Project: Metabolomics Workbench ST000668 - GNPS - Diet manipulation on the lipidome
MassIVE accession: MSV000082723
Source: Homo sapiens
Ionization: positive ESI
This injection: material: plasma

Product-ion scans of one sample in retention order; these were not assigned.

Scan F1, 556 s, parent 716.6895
++++ [> 60 %]: 369.3499; 710.6310 | +++ [25–60 %]: 59.0626; 437.3604; 716.6856 | ++ [5–25 %]: 411.3453; 465.3920; 493.4240; 521.4541; 577.5147; 671.5739; 706.6085 | + [≤ 5 %]: 367.3351; 439.3742

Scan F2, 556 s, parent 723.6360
++++ [> 60 %]: 710.6282; 716.6884; 723.6375 | +++ [25–60 %]: 59.0626; 369.3501 | ++ [5–25 %]: 411.3457; 437.3611; 439.3764; 577.5149; 671.5734; 706.6072; 716.5797 | + [≤ 5 %]: 367.3353; 465.3925; 493.4252

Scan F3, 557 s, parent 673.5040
++++ [> 60 %]: 641.6277 | ++ [5–25 %]: 369.3488; 370.3520; 371.3546

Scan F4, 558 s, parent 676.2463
++++ [> 60 %]: 640.6240; 641.6270 | +++ [25–60 %]: 360.3513 | ++ [5–25 %]: 361.3550; 639.6169

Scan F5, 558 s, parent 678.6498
++++ [> 60 %]: 641.6287 | +++ [25–60 %]: 643.6360 | ++ [5–25 %]: 360.3510; 361.3541; 640.6251 | + [≤ 5 %]: 660.6605

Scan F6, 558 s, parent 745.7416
++++ [> 60 %]: 369.3487; 641.6295; 643.6349; 679.6075 | +++ [25–60 %]: 88.1128; 644.6320; 720.5872 | ++ [5–25 %]: 360.3471; 361.3584; 363.3583; 640.6222; 642.6320; 661.6599; 678.6733; 680.6131; 745.7329 | + [≤ 5 %]: 370.3523

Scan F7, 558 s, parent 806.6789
++++ [> 60 %]: 575.5010; 641.6274; 643.6330; 679.6104; 806.6823 | +++ [25–60 %]: 369.3506; 644.6351 | ++ [5–25 %]: 184.0722; 360.3469; 361.3528; 547.4607; 549.4847; 577.5182; 603.5402; 640.6198; 642.6352; 661.6629; 678.6644; 680.6264; 702.5817; 720.5884; 745.5885; 745.7346; 789.6622 | + [≤ 5 %]: 88.1130; 362.3591; 660.6607; 703.5571

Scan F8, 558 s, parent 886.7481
++++ [> 60 %]: 575.4986; 869.7161; 886.7399 | +++ [25–60 %]: 613.4752; 641.6255; 643.6312; 679.6088; 806.5624; 806.6804 | ++ [5–25 %]: 184.0719; 277.2150; 369.3488; 549.4834; 577.5142; 587.4634; 589.4775; 603.5334; 615.4901; 640.6276; 644.6349; 720.5845; 745.7396; 851.7024 | + [≤ 5 %]: 547.4658; 661.6640; 745.5809

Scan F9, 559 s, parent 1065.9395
++++ [> 60 %]: 877.7191; 895.7302; 912.7550 | +++ [25–60 %]: 391.2814; 575.4976; 613.4765; 615.4921 | ++ [5–25 %]: 149.0226; 277.2133; 549.4807; 551.4990; 577.5137; 597.4830; 601.5112; 603.5286; 621.4794; 640.6235; 675.6608; 806.6724; 869.7107; 886.7404; 1065.9325 | + [≤ 5 %]: 589.4760; 639.4912

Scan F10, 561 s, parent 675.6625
++++ [> 60 %]: 640.6239 | +++ [25–60 %]: 360.3511 | ++ [5–25 %]: 642.2776; 675.6620 | + [≤ 5 %]: 658.6360

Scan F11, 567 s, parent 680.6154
++++ [> 60 %]: 680.6191 | +++ [25–60 %]: 369.3517 | ++ [5–25 %]: 295.2268; 663.5691 | + [≤ 5 %]: 277.2158; 663.4506

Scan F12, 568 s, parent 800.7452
++++ [> 60 %]: 680.6160; 745.6190; 782.7343 | +++ [25–60 %]: 800.7447 | ++ [5–25 %]: 184.0730; 264.2680; 369.3509; 502.4970; 663.5685 | + [≤ 5 %]: 392.2843
